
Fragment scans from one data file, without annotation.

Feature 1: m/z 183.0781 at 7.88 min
98.984 100
127.016 38
155.047 15
183.078 3
